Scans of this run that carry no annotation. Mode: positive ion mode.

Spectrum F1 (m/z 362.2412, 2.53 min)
ion at 362.241, 1.00
ion at 305.157, 0.03

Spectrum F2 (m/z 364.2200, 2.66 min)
ion at 364.220, 1.00
ion at 347.214, 0.03
ion at 346.210, 0.31
ion at 323.146, 0.01
ion at 292.199, 0.01

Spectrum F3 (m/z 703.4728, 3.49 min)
ion at 703.476, 1.00
ion at 685.464, 0.01
ion at 620.397, 0.02
ion at 604.408, 0.01
ion at 602.404, 0.01
ion at 601.405, 0.02
ion at 181.050, 0.02
ion at 137.060, 0.01
ion at 89.060, 0.01
ion at 87.044, 0.01

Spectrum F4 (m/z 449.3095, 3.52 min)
ion at 449.309, 1.00
ion at 391.231, 0.01
ion at 303.050, 0.01
ion at 287.055, 0.01
ion at 210.149, 0.01
ion at 114.091, 0.01
ion at 100.112, 0.01
ion at 99.044, 0.01
ion at 89.060, 0.01
ion at 85.028, 0.01

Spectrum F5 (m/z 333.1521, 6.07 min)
ion at 150.063, 0.18
ion at 149.060, 1.00
ion at 105.033, 0.12

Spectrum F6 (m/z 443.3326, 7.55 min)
ion at 443.336, 1.00
ion at 371.184, 0.01
ion at 347.315, 0.01
ion at 151.096, 0.01
ion at 109.101, 0.01
ion at 95.085, 0.01
ion at 89.060, 0.02
ion at 81.070, 0.01
ion at 71.086, 0.01
ion at 57.070, 0.01

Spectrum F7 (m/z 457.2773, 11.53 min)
ion at 457.277, 1.00
ion at 315.178, 0.01
ion at 184.889, 0.01
ion at 147.003, 0.01
ion at 89.060, 0.02
ion at 60.081, 0.01
ion at 59.061, 0.02

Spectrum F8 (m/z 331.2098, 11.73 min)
ion at 331.209, 1.00
ion at 291.203, 0.01
ion at 240.267, 0.01
ion at 207.124, 0.01
ion at 149.060, 0.02
ion at 91.054, 0.02
ion at 58.065, 0.01

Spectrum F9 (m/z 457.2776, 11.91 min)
ion at 457.276, 1.00
ion at 252.876, 0.01
ion at 178.009, 0.01
ion at 165.090, 0.01
ion at 130.847, 0.01
ion at 94.922, 0.01
ion at 89.060, 0.01
ion at 87.044, 0.02
ion at 60.081, 0.02
ion at 59.061, 0.02

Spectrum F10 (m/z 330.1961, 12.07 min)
ion at 330.196, 1.00
ion at 315.173, 0.01
ion at 288.154, 0.01
ion at 223.123, 0.01
ion at 207.124, 0.02
ion at 184.889, 0.01
ion at 165.113, 0.01
ion at 124.087, 0.01

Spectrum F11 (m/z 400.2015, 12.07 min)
ion at 400.201, 0.23
ion at 373.210, 0.17
ion at 372.207, 1.00
ion at 311.294, 0.14
ion at 283.263, 0.02

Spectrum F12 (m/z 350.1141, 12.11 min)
ion at 350.114, 0.18
ion at 309.088, 0.29
ion at 285.899, 0.08
ion at 280.894, 0.12
ion at 268.062, 1.00
ion at 262.881, 0.10
ion at 257.877, 0.13
ion at 141.983, 0.07
ion at 139.988, 0.11
ion at 90.977, 0.11

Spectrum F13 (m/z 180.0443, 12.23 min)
ion at 139.988, 0.70
ion at 139.018, 0.11
ion at 131.974, 0.13
ion at 129.979, 0.08
ion at 116.972, 0.89
ion at 116.002, 0.29
ion at 113.964, 0.28
ion at 111.968, 0.20
ion at 97.991, 0.56
ion at 56.965, 1.00

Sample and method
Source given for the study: built environment
Acquired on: Q Exactive
Preparation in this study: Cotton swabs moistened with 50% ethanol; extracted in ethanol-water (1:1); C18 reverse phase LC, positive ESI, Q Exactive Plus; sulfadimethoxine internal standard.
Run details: setting: research building; extract: 50% ethanol; surface location: floor_lab; method: C18 positive ESI Q Exactive Plus; material: cloth surface swab
Study: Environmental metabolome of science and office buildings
